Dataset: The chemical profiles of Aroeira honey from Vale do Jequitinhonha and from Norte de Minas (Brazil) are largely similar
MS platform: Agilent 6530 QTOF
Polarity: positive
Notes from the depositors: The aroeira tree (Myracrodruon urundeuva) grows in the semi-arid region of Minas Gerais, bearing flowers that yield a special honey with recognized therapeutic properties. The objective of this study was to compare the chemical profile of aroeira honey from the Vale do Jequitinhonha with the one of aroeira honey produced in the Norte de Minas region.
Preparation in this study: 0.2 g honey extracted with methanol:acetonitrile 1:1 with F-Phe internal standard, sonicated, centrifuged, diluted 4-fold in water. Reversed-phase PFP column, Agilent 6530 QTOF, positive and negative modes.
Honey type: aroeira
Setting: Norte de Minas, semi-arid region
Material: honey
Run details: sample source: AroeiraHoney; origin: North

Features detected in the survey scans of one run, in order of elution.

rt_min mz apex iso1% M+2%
10.32 261.124 1.6e3 - -
10.32 167.108 1.4e3 - -
10.32 150.097 1.2e3 - -
10.32 273.183 1.2e3 - -
10.32 151.111 1.2e3 - -
10.32 308.114 1.1e3 - -
10.32 369.147 1.1e3 - -
10.32 165.090 1.1e3 - -
10.32 382.146 1.1e3 - -
10.32 399.221 1.0e3 - -
10.33 189.128 3.3e3 - -
10.33 439.187 3.0e3 42 -
10.33 165.127 2.5e3 - -
10.33 107.085 2.4e3 - -
10.33 293.127 1.2e3 - -
10.33 307.111 1.1e3 - -
10.33 107.049 1.0e3 - -
10.34 185.109 1.5e3 - -
10.34 150.126 1.4e3 - -
10.34 262.109 1.1e3 - -
10.34 125.096 1.1e3 - -
10.35 116.931 1.3e3 - -
10.35 134.893 1.3e3 - -
10.35 347.167 1.1e3 - -
10.35 316.115 1.1e3 - -
10.35 369.142 1.0e3 - -
10.35 356.109 4.6e3 22 -
10.35 288.122 3.7e3 - -
10.35 270.112 1.9e3 - -
10.35 304.190 1.6e3 - -
10.35 258.110 1.6e3 - -
10.35 209.110 1.1e3 - -
10.35 109.076 1.0e3 - -
10.36 367.129 3.0e3 34 -
10.36 137.059 1.3e3 - -
10.38 315.149 1.8e3 - -
10.38 273.184 1.5e3 - -
10.38 279.160 1.3e3 - -
10.39 121.028 3.2e3 - -
10.39 114.091 1.2e3 - -
